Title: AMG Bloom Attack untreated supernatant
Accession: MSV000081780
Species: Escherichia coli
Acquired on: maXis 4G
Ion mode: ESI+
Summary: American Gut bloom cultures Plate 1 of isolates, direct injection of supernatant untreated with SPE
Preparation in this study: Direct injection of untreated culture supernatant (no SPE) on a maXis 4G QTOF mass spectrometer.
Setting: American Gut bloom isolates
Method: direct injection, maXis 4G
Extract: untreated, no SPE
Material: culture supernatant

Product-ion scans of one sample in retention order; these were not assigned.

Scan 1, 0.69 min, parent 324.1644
mz = 84.0806 112.0877 125.0734 164.0938 178.0915 183.1244 183.1511 195.0781 200.1523 201.0826 210.0905 211.0930 213.0884 227.1184 229.1545 255.1106 269.1624 271.1545 272.1363 273.1396 292.1649 301.1611
Intensity = 76 176 60 318 137 102 348 94 276 162 999 66 154 74 286 120 357 60 969 73 685 212

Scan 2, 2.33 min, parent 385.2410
mz = 86.0952 127.0853 143.1165 155.0800 169.1324 171.1112 215.1375 216.1402 217.1429 226.1537 240.1688 254.1480 255.1313 268.1637 272.1585 273.1615 286.1741 339.2361 367.2292 385.2414
Intensity = 74 135 17 150 43 36 999 116 12 13 13 15 11 63 468 53 15 41 15 144

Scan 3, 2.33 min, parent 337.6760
mz = 84.0432 86.0948 101.0698 102.0525 115.0845 116.0681 120.0794 130.0486 136.0746 143.1161 144.1194 147.0751 169.1334 171.1110 227.1008 233.1263 234.1293 244.1270 245.1295 261.1214 262.1233 268.1639
Intensity = 70 42 18 24 22 21 44 139 125 793 72 222 23 215 102 207 26 999 98 138 25 51

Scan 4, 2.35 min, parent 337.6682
mz = 84.0410 84.0769 86.0929 102.0526 110.0682 115.0819 120.0764 130.0457 136.0720 143.1133 144.1157 147.0720 166.0847 167.0865 171.1076 227.0955 233.1201 244.1214 245.1234 261.1147 268.1588 330.1696
Intensity = 91 22 53 28 26 22 64 193 158 849 64 236 21 23 195 141 204 999 83 124 55 22

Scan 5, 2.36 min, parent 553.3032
mz = 86.0914 98.0537 120.0737 130.0426 136.0678 147.0683 169.1237 183.1388 184.1422 197.1176 211.1326 212.1368 227.0905 244.1157 245.1013 246.1048 283.1285 310.1950 343.1782 407.2436 440.2237 553.3036
Intensity = 43 20 57 57 60 166 36 132 16 21 125 17 52 999 312 29 31 74 59 18 41 700

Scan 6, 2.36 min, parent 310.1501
mz = 84.0759 86.0917 104.0467 105.0499 116.0652 120.0739 122.0898 129.0954 130.0800 139.1158 147.1043 156.0685 167.1086 195.1017 199.1053 217.1220 226.1417 244.1523 245.1341 245.1550 284.1822 286.1515
Intensity = 224 78 999 82 117 253 40 122 81 147 173 45 152 235 42 194 122 992 127 162 47 87

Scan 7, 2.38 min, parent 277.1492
mz = 84.0372 84.0746 86.0896 98.0538 100.0151 101.0620 102.0452 115.0781 120.0712 130.0395 147.0668 166.0727 169.1201 183.1351 190.1253 197.1116 211.1282 212.1273 227.0838 228.0888 244.1105 245.1152
Intensity = 241 42 999 54 37 64 47 49 147 377 104 79 99 222 52 111 495 88 186 47 408 40

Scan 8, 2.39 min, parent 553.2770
mz = 86.0873 120.0679 126.0417 130.0360 136.0623 147.0610 169.1158 183.1302 197.1101 211.1231 227.0798 244.1046 245.0903 246.0950 283.1159 310.1808 343.1622 344.1668 407.2230 440.2040 441.2102 553.2775
Intensity = 40 32 13 56 35 138 31 103 17 127 30 999 228 25 26 69 72 15 20 39 13 766

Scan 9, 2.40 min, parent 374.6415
mz = 84.0334 84.0701 102.0411 104.0392 120.0653 129.0859 130.0693 147.0944 167.0607 168.0628 185.0693 186.0702 195.0521 215.0571 217.1066 226.1264 233.0665 234.0702 243.0490 244.1349 245.1174 340.0892
Intensity = 68 69 76 81 67 74 61 134 678 55 306 33 49 105 193 79 391 36 53 999 158 35

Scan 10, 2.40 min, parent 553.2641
mz = 86.0856 98.0464 120.0647 126.0395 130.0333 136.0582 147.0578 169.1117 183.1267 197.1039 211.1180 227.0745 244.0985 245.0845 246.0868 283.1088 310.1742 311.1766 343.1540 407.2179 440.1958 553.2645
Intensity = 55 17 41 13 74 52 185 34 112 26 136 48 999 240 23 22 78 14 69 16 35 753

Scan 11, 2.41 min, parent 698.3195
mz = 86.0859 143.0999 171.0918 183.1259 184.1296 199.0829 211.1178 215.1110 217.0911 268.1330 294.1454 312.1529 313.1569 318.1264 381.2018 383.1814 464.2285 482.2366 483.2398 528.2356 529.2396 698.3199
Intensity = 77 144 167 855 102 104 490 145 798 177 162 580 80 287 120 94 82 835 249 999 310 431

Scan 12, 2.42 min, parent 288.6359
mz = 83.0480 86.0832 87.0856 93.0294 95.0459 110.0546 111.0573 116.0529 117.0557 138.0458 161.0847 178.1072 179.1093 183.1235 206.0983 211.1122 223.1223 224.1255 251.1126 252.1148 253.1211
Intensity = 30 357 18 17 16 999 49 880 48 49 46 231 20 31 36 23 443 41 543 65 12

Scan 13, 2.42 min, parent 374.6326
mz = 84.0318 84.0678 86.0833 102.0401 104.0366 116.0532 120.0627 122.0422 129.0823 130.0664 140.0500 147.0905 167.0564 168.0593 185.0643 215.0520 217.1017 226.1201 233.0616 244.1295 245.1075 245.1316
Intensity = 102 106 55 71 116 61 115 63 94 93 38 186 699 49 320 116 177 86 349 999 136 155

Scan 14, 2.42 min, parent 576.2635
mz = 86.0841 110.0548 116.0534 138.0460 178.1074 179.1106 183.1221 184.1262 206.0988 211.1131 212.1158 223.1224 224.1254 229.1209 251.1131 252.1161 326.1589 327.1618 439.2264 461.2184 462.2204 576.2639
Intensity = 41 420 131 42 361 43 304 35 40 331 38 488 59 59 604 79 623 105 52 236 60 999

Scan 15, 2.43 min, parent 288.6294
mz = 83.0464 86.0815 93.0279 95.0435 110.0520 111.0546 116.0504 117.0540 138.0421 161.0814 178.1029 179.1068 181.0795 183.1182 206.0941 211.1080 223.1175 224.1206 234.0867 251.1070 252.1096
Intensity = 28 277 23 24 999 54 726 47 37 36 214 22 13 25 32 23 353 52 10 441 55

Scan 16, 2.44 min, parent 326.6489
mz = 84.0295 86.0813 101.0535 115.0662 116.0507 130.0280 147.0507 169.1045 183.1172 185.1329 186.1358 191.1144 197.0945 211.1086 213.1231 214.1269 227.0638 228.0688 244.0874 245.0906 310.1586 311.1618
Intensity = 74 369 22 30 22 132 254 232 27 447 41 51 161 49 188 26 155 21 999 109 141 26

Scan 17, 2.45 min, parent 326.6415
mz = 84.0275 86.0795 87.0826 101.0509 115.0640 130.0246 147.0478 169.1011 183.1125 185.1290 186.1331 191.1097 197.0904 198.0896 211.1030 213.1180 214.1216 227.0591 244.0818 245.0845 310.1526 311.1560
Intensity = 76 347 22 23 30 149 213 261 31 415 44 36 151 24 42 181 20 159 999 110 138 27

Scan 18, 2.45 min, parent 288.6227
mz = 83.0440 86.0793 87.0828 93.0262 95.0417 110.0494 111.0514 116.0478 117.0514 138.0392 161.0777 178.0992 179.1012 181.0760 183.1132 206.0888 211.1017 217.1068 223.1121 224.1150 251.1017 252.1047
Intensity = 23 242 14 26 33 999 49 696 40 34 38 240 24 15 26 27 20 14 356 51 430 51

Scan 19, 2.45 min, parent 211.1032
mz = 82.0485 86.0798 98.0393 114.0687 126.0203 137.0436 138.1007 139.1053 153.0376 154.0435 155.0503 155.1230 183.1151 184.1153 194.0906 195.0518 211.1033
Intensity = 5 123 39 23 7 5 63 7 12 89 12 45 118 15 7 12 999

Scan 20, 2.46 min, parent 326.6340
mz = 84.0258 86.0774 87.0802 101.0487 115.0612 130.0215 147.0441 169.0965 183.1113 185.1249 186.1274 191.1041 197.0858 198.0865 211.0989 213.1139 214.1168 227.0536 244.0764 245.0795 310.1463 311.1483
Intensity = 71 348 20 23 25 151 249 238 35 455 45 44 145 26 38 186 26 161 999 107 140 21

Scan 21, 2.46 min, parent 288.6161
mz = 83.0415 86.0774 93.0245 95.0390 110.0469 111.0502 116.0450 117.0472 138.0361 161.0731 178.0950 179.0969 181.0681 183.1091 206.0830 211.0995 217.1039 223.1072 224.1098 234.0731 251.0961 252.0979
Intensity = 30 268 12 33 999 50 827 41 40 44 212 21 20 34 33 17 11 421 56 17 526 65

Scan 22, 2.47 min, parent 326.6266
mz = 84.0235 86.0754 101.0465 115.0585 130.0181 147.0406 169.0930 170.0970 183.1039 185.1206 186.1233 191.1008 197.0811 198.0814 211.0935 213.1085 214.1110 227.0479 244.0707 245.0734 310.1382 311.1409
Intensity = 54 300 20 34 122 192 208 22 22 406 44 49 134 22 45 178 21 158 999 113 142 26

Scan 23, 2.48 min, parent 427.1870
mz = 86.0753 127.0560 128.0760 139.0888 155.0436 167.0786 169.0921 185.0840 185.1203 195.0663 211.0925 213.0716 213.1082 215.0874 216.0902 229.1007 272.0947 310.1374 314.0934 328.1428 409.1461 425.1732
Intensity = 82 23 67 44 30 34 26 23 83 129 18 58 41 999 107 19 73 19 26 17 19 16

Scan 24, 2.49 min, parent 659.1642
mz = 120.0488 141.0652 143.0798 169.0525 171.0677 217.0763 218.0797 244.0648 245.0492 246.0525 268.0947 269.0977 387.1362 388.1390 392.0779 415.1241 416.1270 489.1049 490.1079 491.1094 560.1223 659.1643
Intensity = 45 19 24 26 43 177 27 27 999 109 112 18 97 23 32 162 42 631 157 23 45 244

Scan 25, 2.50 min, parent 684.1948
mz = 86.0714 133.0221 185.1122 213.0258 215.0775 216.0798 230.0476 231.0499 232.0520 243.0642 244.0665 329.0875 342.1040 356.1159 357.1183 427.1684 428.1720 442.1383 455.1554 456.1584 552.1796 684.1944
Intensity = 106 19 20 39 184 20 999 114 12 332 41 77 22 319 63 77 20 13 325 84 12 183

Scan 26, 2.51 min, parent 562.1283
mz = 86.0709 104.0228 130.0481 141.0241 157.0516 167.0325 175.0579 183.0971 185.0390 186.0408 203.0447 229.0888 230.0471 230.0909 244.0626 245.0421 316.0410 334.0463 360.0919 361.0942 431.0712 562.1268
Intensity = 24 121 90 36 25 10 69 17 95 11 64 999 22 110 11 12 90 18 146 26 14 37

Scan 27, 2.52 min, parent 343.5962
mz = 86.0692 112.0519 120.0432 127.0460 133.0200 142.0534 155.0338 156.0471 169.0557 183.0929 185.1088 186.0774 197.0436 199.1185 213.0212 213.0938 214.0645 215.0713 229.0836 230.0428 243.0584 311.0876
Intensity = 731 191 89 118 103 323 138 193 252 88 163 177 118 114 279 118 390 306 999 276 613 99

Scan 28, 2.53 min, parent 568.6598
mz = 84.0546 86.0693 115.0502 129.0619 133.0189 183.0926 197.0682 198.0628 213.0216 214.0885 226.0487 227.0501 228.1023 230.0422 231.0449 243.0614 329.0804 339.0974 340.1018 348.0995 468.0999 469.1035
Intensity = 33 47 44 65 39 18 30 67 72 21 213 28 20 999 110 16 28 83 17 15 60 16

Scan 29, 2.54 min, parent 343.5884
mz = 86.0677 112.0490 120.0409 127.0439 142.0502 155.0307 156.0435 157.0552 169.0520 183.0889 185.1036 186.0724 197.0384 213.0166 214.0585 215.0665 217.0605 229.0785 230.0359 230.0795 243.0531 311.0806
Intensity = 318 221 152 157 309 130 203 84 269 63 109 212 104 111 413 144 85 999 117 84 204 107

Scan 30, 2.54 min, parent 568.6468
mz = 84.0529 86.0671 115.0480 129.0590 133.0157 183.0879 197.0632 198.0579 213.0163 214.0834 226.0435 227.0438 228.0950 230.0368 231.0394 242.0685 243.0532 329.0725 339.0898 340.0916 454.1324 468.0893
Intensity = 29 54 52 84 44 20 33 69 80 19 218 23 24 999 108 15 16 30 78 16 15 63

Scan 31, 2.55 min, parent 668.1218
mz = 86.0654 125.0262 167.0224 183.0850 184.0423 195.0070 201.0519 212.0275 213.0301 229.0728 230.0751 239.0544 267.0388 309.0348 326.0547 343.0750 423.0716 440.0928 441.0951 442.0955 651.1012 668.1212
Intensity = 20 33 85 24 93 48 106 366 35 533 60 40 25 88 47 23 40 999 243 25 47 115

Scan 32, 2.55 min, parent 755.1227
mz = 86.0653 125.0267 167.0224 173.0674 184.0418 195.0060 201.0525 202.9929 212.0277 229.0736 230.0322 230.0746 244.0419 309.0344 413.0552 440.0927 441.0951 472.0706 527.0562 738.1066 753.1785 755.1246
Intensity = 142 47 147 67 119 69 60 50 406 568 53 79 207 112 56 999 221 62 211 68 105 500

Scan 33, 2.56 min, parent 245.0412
mz = 86.0642 91.0224 98.0250 103.0222 120.0374 121.0415 125.0282 126.0368 131.0008 133.0264 137.0226 138.0250 148.0214 153.0105 154.0185 155.0220 172.0495 173.0573 189.0752 217.0578 218.0615 245.0408
Intensity = 14 18 66 14 345 24 12 9 19 11 12 10 18 70 306 38 47 13 10 111 22 999

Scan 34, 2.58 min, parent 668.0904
mz = 120.0319 167.0140 183.0743 184.0336 194.9988 201.0431 212.0178 213.0189 229.0622 230.0650 239.0419 244.0301 245.0134 309.0202 326.0401 341.0447 423.0518 440.0718 441.0756 442.0786 651.0707 668.0903
Intensity = 35 104 46 88 49 127 385 43 574 75 50 44 42 103 46 64 32 999 220 39 52 110

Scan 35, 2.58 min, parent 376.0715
mz = 86.0612 103.0123 116.0237 120.0320 121.0341 132.0502 183.0748 185.0896 211.0594 213.0749 217.0464 218.0499 229.0622 230.0639 231.0689 233.0682 244.0317 245.0295 246.0320 265.0458 358.0674 376.0714
Intensity = 89 21 35 391 35 29 25 41 19 26 221 33 999 108 19 15 16 183 18 19 13 294

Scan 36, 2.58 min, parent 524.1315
mz = 86.0608 116.0232 120.0317 169.0651 170.0679 185.0894 197.0488 198.0501 211.0580 213.0736 215.0525 229.0626 263.0325 310.0876 311.0917 312.0654 313.0682 326.0771 381.1322 409.1158 410.1148 425.1028
Intensity = 153 262 46 752 57 216 999 93 49 189 72 65 47 387 63 902 109 84 123 254 70 56

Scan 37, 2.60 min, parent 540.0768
mz = 86.0593 98.0175 126.0007 141.0417 155.0508 183.0352 183.0712 195.0295 200.0539 201.0553 211.0543 215.0473 216.0505 228.0366 294.0572 308.0653 312.0597 316.0517 391.0647 409.0689 418.0645 537.0723
Intensity = 222 35 53 98 119 77 107 50 661 78 74 999 117 196 45 81 35 81 34 55 52 62

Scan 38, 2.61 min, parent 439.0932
mz = 86.0575 87.0605 98.0156 116.0178 125.9979 183.0669 184.0704 185.0821 211.0493 212.0518 213.0623 215.0413 229.0514 230.0542 296.1000 324.0817 325.0851 326.0607 327.0618 328.0710 342.0849 439.0942
Intensity = 315 14 36 183 22 447 49 21 999 116 45 16 383 37 33 581 112 378 62 11 24 753

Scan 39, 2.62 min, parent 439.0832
mz = 86.0553 87.0577 98.0130 116.0149 125.9938 155.0793 183.0627 184.0640 185.0740 211.0439 212.0463 213.0571 229.0469 230.0499 296.0924 324.0748 325.0772 326.0526 327.0560 328.0580 342.0753 439.0829
Intensity = 498 16 57 282 45 14 642 60 22 999 97 57 433 44 50 603 98 371 53 15 34 815

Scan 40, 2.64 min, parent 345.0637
mz = 86.0569 95.0176 110.0206 111.0231 116.0177 138.0033 165.9854 178.0532 179.0539 183.0658 206.0338 217.0486 223.0539 224.0570 229.0504 230.0538 234.0154 251.0363 252.0394 261.0144 319.0668 330.0380
Intensity = 294 30 999 52 328 73 89 296 44 72 43 71 532 78 658 71 61 927 104 31 31 31

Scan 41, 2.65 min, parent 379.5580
mz = 84.0107 102.0147 118.0396 120.0330 141.0472 143.0609 169.0305 171.0458 183.0403 199.0308 217.0479 218.0520 219.0636 227.0130 229.0281 245.0323 246.0346 268.0606 326.0428 342.0473 344.0474 345.0479
Intensity = 276 628 982 539 122 750 162 549 199 262 999 159 116 565 388 844 126 616 189 142 863 148

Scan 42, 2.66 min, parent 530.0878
mz = 86.0627 120.0332 127.0362 128.0392 155.0199 156.0233 183.0770 186.0504 217.0472 229.0647 230.0680 245.0320 256.0433 274.0464 284.0252 302.0313 303.0333 376.0761 377.0798 399.0465 512.0853 530.0876
Intensity = 14 75 246 15 239 16 16 25 15 999 127 21 16 35 34 105 19 77 16 40 12 178

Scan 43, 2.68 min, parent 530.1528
mz = 120.0478 127.0518 128.0550 155.0392 156.0420 183.0991 217.0750 229.0928 230.0955 231.0973 245.0620 274.0808 284.0618 302.0683 303.0705 371.1082 376.1212 377.1235 399.0946 512.1472 530.1531
Intensity = 58 177 14 221 19 12 12 999 138 12 17 41 31 135 21 14 89 19 46 11 162

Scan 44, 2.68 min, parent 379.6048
mz = 84.0221 86.0724 102.0268 118.0544 120.0474 141.0645 143.0792 169.0510 171.0664 183.0625 199.0543 217.0744 227.0409 229.0560 229.0929 244.0636 245.0624 268.0923 316.0814 326.0831 344.0882 345.0906
Intensity = 173 96 538 999 358 118 629 148 390 111 203 810 588 369 95 112 761 495 119 180 887 121

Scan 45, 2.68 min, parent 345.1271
mz = 86.0731 110.0412 111.0414 116.0384 117.0416 138.0287 147.0385 166.0175 178.0862 179.0888 183.0999 206.0727 217.0894 223.0945 227.1171 229.0928 230.0934 234.0587 244.0619 251.0819 252.0882 330.1003
Intensity = 243 999 48 275 37 59 39 87 269 51 76 72 94 441 31 657 85 43 48 824 116 32

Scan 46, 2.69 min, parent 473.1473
mz = 86.0725 116.0398 120.0475 183.0998 197.0748 211.0882 217.0748 218.0778 229.0932 230.0960 231.0989 245.0626 246.0663 263.0659 342.0871 376.1211 377.1231 473.1481
Intensity = 43 36 116 40 12 18 172 25 999 114 18 140 20 20 15 75 20 88

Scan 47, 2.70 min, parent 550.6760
mz = 86.0782 120.0553 127.0596 133.0333 136.0468 137.0495 155.0486 183.1112 213.0428 217.0876 230.0652 231.0674 235.0947 240.1216 245.0769 252.0819 263.0833 337.1530 360.1166 365.1415 366.1430 399.1204
Intensity = 31 46 53 55 281 27 180 82 97 162 999 105 173 30 85 42 79 120 37 169 30 42

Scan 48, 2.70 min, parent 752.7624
mz = 120.0555 183.1113 199.0655 215.0939 216.0970 217.0881 226.0716 227.0544 229.0719 229.1073 245.0746 316.1180 340.0890 344.1103 453.1510 530.1831 588.1763 635.2153 636.2050 638.2155 653.2228 654.2218
Intensity = 108 126 219 999 132 268 409 245 144 289 129 113 351 470 195 155 371 167 114 121 555 227

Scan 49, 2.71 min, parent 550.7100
mz = 86.0830 120.0628 127.0673 133.0408 136.0550 155.0582 183.1224 213.0556 217.1018 230.0793 231.0822 235.1098 240.1361 245.0921 252.0967 263.0998 337.1734 338.1777 360.1388 365.1640 366.1664 399.1419
Intensity = 27 49 48 48 267 197 97 94 154 999 118 160 31 85 46 82 119 36 44 188 37 34

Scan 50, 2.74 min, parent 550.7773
mz = 86.0944 116.0672 120.0770 127.0830 133.0567 136.0716 155.0774 183.1443 213.0818 217.1287 230.1078 231.1099 235.1379 240.1638 245.1210 252.1291 263.1326 337.2147 360.1820 365.2087 366.2133 399.1925
Intensity = 30 45 54 60 57 313 194 109 101 132 999 122 194 35 96 42 86 144 35 186 40 47

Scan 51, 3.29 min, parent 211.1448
mz = 83.0642 84.0475 86.0963 114.0905 119.0587 123.0565 138.1327 140.0498 144.0048 150.0577 153.0670 154.0741 156.0783 156.1530 167.1473 169.0760 171.0974 183.1562 185.1490 195.0518 198.0801 211.1457
Intensity = 56 70 230 72 40 42 61 42 50 38 38 94 35 45 34 35 32 62 70 32 34 999

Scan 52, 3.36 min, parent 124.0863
mz = 78.0366 83.0622 84.9577 97.0789 101.0273 106.0723 107.0749 113.9652 124.0885
Intensity = 111 81 152 91 74 257 44 51 999

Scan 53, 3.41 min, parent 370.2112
mz = 86.0962 116.0742 156.0763 160.0514 178.0616 179.0640 183.1496 188.0477 206.0547 207.0572 211.1488 217.0713 229.1553 230.1605 242.1400 257.0532 273.0705 273.1373 274.1378 301.1295 302.1310 368.1648
Intensity = 122 41 34 182 324 133 106 94 254 56 83 57 694 140 39 37 35 999 207 551 68 46

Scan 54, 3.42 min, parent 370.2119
mz = 86.0964 132.0585 141.0680 143.0871 160.0502 161.0569 178.0607 179.0607 183.1523 186.1002 188.0464 206.0561 207.0591 211.1473 220.1222 229.1542 230.1608 273.1359 274.1376 301.1311 302.1325 368.6725
Intensity = 74 33 52 31 108 35 379 38 63 48 151 291 45 33 36 574 122 999 190 569 39 31

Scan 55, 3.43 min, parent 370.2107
mz = 86.0966 132.1009 143.0707 151.0847 160.0475 178.0608 179.0607 183.1516 188.0469 206.0560 207.0614 211.1470 229.1540 230.1556 231.0819 242.1479 255.1197 259.1168 273.1351 274.1363 301.1302 302.1305
Intensity = 152 63 39 33 114 266 63 119 55 227 58 164 999 192 41 38 54 34 786 84 882 99

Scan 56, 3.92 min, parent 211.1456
mz = 86.0679 86.0964 87.0959 98.0593 113.9624 125.0756 127.1075 128.0718 138.1143 151.0465 154.0784 155.1574 165.1527 166.1272 168.0749 169.0788 183.1524 184.1553 193.0772 194.0784 209.0395 211.1460
Intensity = 18 200 19 25 23 37 20 23 28 46 27 48 29 39 38 65 94 19 44 20 19 999

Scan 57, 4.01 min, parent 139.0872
mz = 82.0244 95.0619 108.0686 109.0771 110.0795 121.0806 124.9914 134.0078 139.0880
Intensity = 59 71 93 220 49 182 49 80 999

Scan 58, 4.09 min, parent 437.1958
mz = 119.0812 120.0820 148.1083 165.1367 175.0601 196.9814 200.0255 203.1057 229.1227 243.0524 264.1849 267.1087 312.9089 324.2354 368.1556 383.1544 388.0257 398.8878 399.0980 435.0022 435.1997 437.1940
Intensity = 28 34 32 28 33 28 29 28 29 55 30 38 32 50 36 33 34 43 28 30 28 999

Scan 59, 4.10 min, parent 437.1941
mz = 87.0997 98.0236 111.0562 126.0592 129.1034 135.0799 136.0395 140.0726 142.9503 156.0683 178.9649 187.0715 187.0989 241.0677 245.1124 262.0705 327.0290 393.9996 397.2051 405.2115 435.2287 437.1935
Intensity = 67 85 56 65 47 49 103 72 49 58 63 67 58 87 49 67 51 72 58 56 67 999

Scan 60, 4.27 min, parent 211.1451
mz = 85.9568 86.0986 96.0773 113.0646 114.0897 125.0635 125.9902 126.0534 138.0939 138.1263 150.0708 154.0707 164.0556 168.0763 169.0753 170.0908 183.1600 187.0777 193.0630 195.1032 209.0557 211.1459
Intensity = 33 114 33 29 23 29 34 36 65 28 41 61 40 38 34 37 54 34 23 28 42 999
